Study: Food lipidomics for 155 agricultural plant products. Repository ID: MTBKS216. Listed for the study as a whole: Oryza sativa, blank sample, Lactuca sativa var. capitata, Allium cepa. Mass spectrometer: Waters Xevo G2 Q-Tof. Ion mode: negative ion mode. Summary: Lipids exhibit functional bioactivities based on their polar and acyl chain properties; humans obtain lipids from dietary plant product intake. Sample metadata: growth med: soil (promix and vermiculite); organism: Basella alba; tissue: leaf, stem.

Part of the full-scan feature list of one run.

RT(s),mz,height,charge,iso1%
68,122.037,2.1e2,-,-
69,297.868,2.7e2,-,-
70,144.924,3.4e2,-,-
70,297.871,2.7e2,-,-
70,134.040,5.3e2,-,-
71,102.949,4.0e2,-,-
71,261.893,3.4e2,-,-
71,669.439,2.4e2,-,-
71,187.861,2.2e2,-,-
72,255.823,6.7e2,-,-
72,180.837,7.4e2,-,-
72,158.972,3.3e2,-,-
72,180.841,5.9e2,-,-
72,162.838,3.0e2,-,-
73,109.042,7.1e2,-,-
73,178.979,2.3e2,-,-
73,320.716,2.9e2,-,-
73,179.840,2.7e2,-,-
74,257.817,5.1e2,-,-
74,339.919,3.0e2,-,-
74,322.710,3.6e2,-,-
74,197.806,6.0e2,-,-
74,144.881,2.6e2,-,-
75,299.864,2.8e2,-,-
75,199.808,3.9e2,-,-
75,303.943,3.5e2,-,-
75,297.873,3.3e2,-,-
75,121.039,2.5e2,-,-
75,116.931,2.2e2,-,-
76,693.448,2.6e2,-,-
76,136.053,2.4e2,-,-
76,137.036,2.6e2,-,-
76,195.815,5.5e2,-,-
76,106.038,3.6e2,-,-
76,305.939,2.4e2,-,-
77,158.976,4.0e2,-,-
77,721.372,3.7e2,-,-
77,160.844,2.8e2,-,-
77,199.804,2.8e2,-,-
77,164.839,2.1e2,-,-
77,144.921,3.2e2,-,-
77,297.869,2.6e2,-,-
78,311.171,6.4e2,-,-
78,123.058,2.5e2,-,-
78,144.880,2.3e2,-,-
79,158.980,4.7e2,-,-
79,721.365,3.7e2,-,-
79,245.901,2.3e2,-,-
79,261.893,4.5e2,-,-
80,121.044,3.7e2,-,-
80,243.896,4.0e2,-,-
80,299.869,3.4e2,-,-
81,127.051,2.4e2,-,-
81,180.843,6.2e2,-,-
81,162.840,4.4e2,-,-
81,474.262,5.6e2,-,-
81,311.169,3.5e2,-,-
81,693.446,2.2e2,-,-
82,303.938,3.6e2,-,-
82,324.710,2.2e2,-,-
82,121.043,3.8e2,-,-
82,257.819,4.1e2,-,-
82,101.936,2.4e2,-,-
83,144.926,2.2e2,-,-
83,195.811,7.3e2,-,-
83,162.843,2.8e2,-,-
83,160.841,2.4e2,-,-
83,243.899,2.4e2,-,-
83,299.197,2.1e2,-,-
84,243.909,2.6e2,-,-
84,142.883,2.2e2,-,-
84,137.012,2.8e2,-,-
84,320.716,3.4e2,-,-
84,187.863,2.9e2,-,-
85,263.894,3.3e2,-,-
85,255.823,6.6e2,-,-
85,562.321,4.0e2,-,-
85,160.844,2.8e2,-,-
85,125.872,2.4e2,-,-
85,259.812,2.2e2,-,-
85,158.977,5.8e2,-,-
86,474.260,6.4e2,-,-
86,257.818,6.5e2,-,-
86,320.722,4.2e2,-,-
86,322.716,3.3e2,-,-
87,199.805,4.7e2,-,-
87,137.009,2.6e2,-,-
87,210.949,3.1e2,-,-
88,144.879,2.6e2,-,-
88,255.824,5.3e2,-,-
88,299.869,2.6e2,-,-
88,142.887,2.1e2,-,-
88,781.419,3.0e2,-,-
89,474.266,4.3e2,-,-
89,322.721,2.8e2,-,-
89,162.838,2.2e2,-,-
89,243.897,2.9e2,-,-
90,255.827,5.6e2,-,-
90,669.451,2.6e2,-,-
90,293.178,2.3e2,-,-
90,691.426,2.1e2,-,-
90,180.840,7.2e2,-,-
90,898.456,5.1e2,-,-
90,263.887,3.7e2,-,-
91,320.717,3.6e2,-,-
91,901.477,2.5e2,-,-
91,898.471,6.2e2,-,-
91,257.820,6.5e2,-,-
91,199.808,3.6e2,-,-
91,144.881,2.7e2,-,-
91,121.041,2.6e2,-,-
91,106.042,2.2e2,-,-
91,560.323,6.6e2,-,-
92,148.054,3.9e2,-,-
92,144.919,3.0e2,-,-
92,513.314,2.9e2,-,-
92,180.839,6.4e2,-,-
92,297.874,3.2e2,-,-
92,175.027,3.1e2,-,-
92,299.865,2.9e2,-,-
92,900.457,2.7e2,-,-
92,320.720,4.4e2,-,-
92,339.917,3.0e2,-,-
92,162.841,2.6e2,-,-
92,299.201,2.4e2,-,-
93,549.278,4.0e2,-,-
93,935.428,2.5e2,-,-
93,560.317,5.0e2,-,-
93,899.474,7.6e2,-,-
93,962.462,3.1e2,-,-
93,101.936,3.2e2,-,-
94,158.976,5.3e2,-,-
94,325.185,7.2e2,-,-
94,666.052,3.0e2,-,-
94,961.457,2.2e2,-,-
94,142.884,3.1e2,-,-
94,162.836,5.3e2,-,-
95,669.453,3.6e2,-,-
95,931.497,3.4e2,-,-
95,259.816,2.4e2,-,-
95,915.469,5.0e2,1,63
95,299.862,3.3e2,-,-
95,187.864,3.3e2,-,-
95,320.721,2.4e2,-,-
95,210.948,2.3e2,-,-
96,160.844,3.3e2,-,-
96,144.882,2.6e2,-,-
97,885.483,3.8e2,-,-
97,121.041,2.2e2,-,-
98,739.425,4.9e2,-,-
98,299.870,3.0e2,-,-
98,504.307,2.3e2,-,-
98,565.341,6.8e2,-,-
98,693.450,2.3e2,-,-
98,299.205,3.2e2,-,-
98,478.289,3.1e2,-,-
98,303.941,2.6e2,-,-
98,667.061,4.4e2,-,-
98,137.009,2.7e2,-,-
98,101.935,2.6e2,-,-
99,263.891,2.6e2,-,-
99,259.817,2.1e2,-,-
99,919.467,2.3e2,-,-
99,929.479,2.3e2,-,-
99,243.897,6.0e2,-,-
100,666.065,4.6e2,-,-
100,257.824,6.0e2,-,-
100,669.445,3.3e2,-,-
100,144.923,3.1e2,-,-
100,929.491,2.7e2,-,-
100,107.026,2.5e2,-,-
100,322.718,3.2e2,-,-
101,565.340,3.6e2,-,-
101,141.865,2.3e2,-,-
101,804.451,3.2e2,-,-
101,787.444,3.2e2,-,-
101,148.048,2.4e2,-,-
102,257.819,6.2e2,-,-
102,142.883,3.3e2,-,-
102,565.331,5.4e2,-,-
102,666.058,4.6e2,-,-
102,504.319,2.3e2,-,-
103,199.807,5.2e2,-,-
103,738.424,4.4e2,-,-
103,142.879,2.6e2,-,-
103,263.893,2.4e2,-,-
104,180.837,4.5e2,-,-
104,693.434,3.2e2,-,-
104,137.012,3.1e2,-,-
104,669.456,3.9e2,-,-
104,483.273,2.8e2,-,-
104,144.926,3.9e2,-,-
104,223.836,3.7e2,-,-
104,740.432,3.6e2,-,-
105,785.438,4.0e2,-,-
105,755.440,2.7e2,-,-
105,322.718,3.4e2,-,-
105,162.843,2.8e2,-,-
105,477.286,6.3e2,-,-
105,297.872,4.3e2,-,-
105,125.874,3.1e2,-,-
106,221.841,7.1e2,-,-
106,671.463,2.6e2,-,-
106,261.892,4.3e2,-,-
106,299.866,2.2e2,-,-
106,255.821,6.3e2,-,-
107,691.446,2.3e2,-,-
107,162.839,2.2e2,-,-
107,160.841,4.0e2,-,-
107,818.421,3.8e2,-,-
107,297.865,2.8e2,-,-
108,107.023,2.7e2,-,-
108,339.199,5.8e2,-,-
108,223.840,2.6e2,-,-
108,255.824,4.5e2,-,-
108,837.497,4.0e2,-,-
108,144.922,2.6e2,-,-
109,476.287,3.8e2,-,-
109,121.041,3.4e2,-,-
109,669.443,3.4e2,-,-
109,585.222,2.1e2,-,-
110,608.322,4.0e2,-,-
110,885.496,2.4e2,-,-
110,787.434,5.9e2,-,-
110,597.303,2.8e2,-,-
110,1209.728,2.3e2,-,-
111,646.128,3.2e2,1,40
111,901.461,2.4e2,-,-
111,875.463,2.3e2,-,-
111,243.900,2.1e2,-,-
111,255.821,6.4e2,-,-
112,771.457,2.2e2,-,-
113,134.036,4.0e2,-,-
113,297.872,3.8e2,-,-
113,259.821,2.6e2,-,-
113,322.719,2.8e2,-,-
113,671.475,2.4e2,-,-
113,819.387,3.2e2,-,-
113,899.420,2.5e2,-,-
113,263.887,6.7e2,-,-
113,709.414,3.0e2,-,-
113,900.413,2.4e2,-,-
114,257.820,5.2e2,-,-
114,199.803,4.3e2,-,-
114,320.722,2.6e2,-,-
114,142.882,2.5e2,-,-
115,760.396,5.1e2,-,-
115,806.437,3.3e2,-,-
115,737.399,2.4e2,-,-
115,881.415,7.0e2,-,-
115,669.443,4.1e2,-,-
115,770.430,4.0e2,-,-
115,162.842,3.8e2,-,-
115,775.407,4.3e2,-,-
115,299.863,2.4e2,-,-
115,180.841,7.1e2,-,-
115,803.436,2.8e2,-,-
116,158.974,6.7e2,-,-
116,818.465,5.3e2,-,-
116,881.398,4.7e2,-,-
116,777.413,3.6e2,-,-
116,683.411,3.1e2,-,-
116,101.936,2.7e2,-,-
116,102.930,2.3e2,-,-
116,144.923,3.9e2,-,-
116,758.401,3.1e2,-,-
116,805.455,2.1e2,-,-
116,801.460,5.2e2,-,-
116,669.456,4.1e2,-,-
117,159.978,3.7e2,-,-
117,162.837,2.7e2,-,-
117,261.893,4.3e2,-,-
117,695.462,3.2e2,-,-
117,999.541,3.1e2,-,-
117,480.310,2.5e2,-,-
118,552.204,4.4e2,-,-
118,144.881,2.8e2,-,-
118,160.843,2.3e2,-,-
118,199.807,4.3e2,-,-
118,506.319,2.8e2,-,-
118,303.939,2.6e2,-,-
118,669.464,4.0e2,1,44
119,770.447,3.5e2,1,66
119,199.804,7.2e2,-,-
119,101.934,2.6e2,-,-
119,109.043,5.0e2,-,-
119,669.447,2.9e2,-,-
119,485.283,2.9e2,-,-
119,134.037,2.3e2,-,-
119,777.428,2.1e2,-,-
119,255.823,6.2e2,-,-
119,691.427,3.2e2,-,-
119,146.965,3.1e2,-,-
119,883.421,2.2e2,-,-
120,257.820,7.6e2,-,-
120,785.412,3.9e2,-,-
120,479.303,7.6e2,-,-
120,121.039,3.0e2,-,-
120,297.874,2.4e2,-,-
120,784.414,6.5e2,-,-
120,322.718,3.2e2,-,-
121,567.356,7.0e2,-,-
121,723.437,5.9e2,-,-
121,144.876,2.3e2,-,-
121,786.444,3.0e2,-,-
121,541.330,2.3e2,-,-
121,255.820,4.0e2,-,-
122,324.719,3.0e2,-,-
122,863.503,2.4e2,-,-
123,261.898,4.3e2,-,-
123,299.869,3.2e2,-,-
123,255.825,5.4e2,-,-
124,730.408,7.0e2,-,-
124,755.425,2.9e2,-,-
124,767.429,2.4e2,-,-
124,221.844,7.3e2,-,-
124,134.036,2.4e2,-,-
125,669.436,2.6e2,-,-
125,789.469,2.3e2,-,-
125,731.424,3.9e2,-,-
125,755.436,2.9e2,-,-
125,798.424,2.4e2,-,-
125,556.322,3.6e2,-,-
125,786.458,3.5e2,-,-
125,261.888,2.9e2,-,-
125,322.715,2.7e2,-,-
125,731.407,2.6e2,-,-
125,703.368,2.6e2,-,-
126,771.465,7.7e2,-,-
126,788.454,4.1e2,-,-
126,257.820,4.0e2,-,-
126,761.429,2.8e2,-,-
126,905.480,2.6e2,-,-
126,144.881,2.1e2,-,-
126,255.823,6.9e2,-,-
126,320.720,2.5e2,-,-
126,101.934,2.4e2,-,-
126,827.384,2.3e2,-,-
126,916.501,4.5e2,-,-
126,932.502,4.4e2,1,90
126,210.953,2.6e2,-,-
127,655.212,6.5e2,1,52
127,671.459,4.1e2,-,-
127,705.392,2.7e2,-,-
127,869.535,2.5e2,-,-
127,121.042,2.1e2,-,-
127,799.439,2.1e2,-,-
127,144.923,2.5e2,-,-
127,815.485,4.7e2,-,-
127,257.825,4.1e2,-,-
127,123.058,2.3e2,-,-
128,263.893,4.1e2,-,-
128,786.432,4.1e2,-,-
128,671.473,3.8e2,-,-
128,142.885,2.7e2,-,-
128,199.806,5.2e2,-,-
128,832.479,2.9e2,-,-
128,101.933,2.5e2,-,-
128,657.198,3.2e2,-,-
128,805.496,2.1e2,-,-
128,106.042,2.1e2,-,-
129,927.508,2.6e2,1,56
129,299.205,2.1e2,-,-
129,144.885,2.9e2,-,-
129,691.436,2.8e2,-,-
129,144.880,2.2e2,-,-
129,721.421,7.2e2,-,-
129,195.810,6.8e2,-,-
129,869.504,3.8e2,-,-
129,838.506,3.2e2,-,-
129,121.037,2.1e2,-,-
130,851.516,4.4e2,-,-
130,842.488,2.2e2,-,-
130,770.445,6.3e2,-,-
130,884.522,4.6e2,-,-
130,837.503,7.6e2,-,-
130,852.522,3.9e2,-,-
130,602.348,3.7e2,-,-
130,859.479,3.6e2,-,-
131,819.497,3.0e2,-,-
131,737.421,4.2e2,-,-
131,724.447,4.0e2,-,-
131,803.486,3.8e2,-,-
132,600.349,4.8e2,-,-
132,662.346,3.5e2,-,-
132,709.411,3.4e2,-,-
132,867.509,3.1e2,-,-
132,673.262,2.1e2,-,-
133,199.809,4.7e2,-,-
133,171.139,2.6e2,-,-
133,663.344,2.4e2,-,-
133,741.448,2.4e2,-,-
134,297.872,4.5e2,-,-
134,724.357,3.9e2,-,-
134,857.481,3.1e2,-,-
134,740.437,2.7e2,-,-
134,144.022,2.1e2,-,-
134,662.335,3.2e2,-,-
134,401.090,2.9e2,-,-
135,723.443,6.2e2,-,-
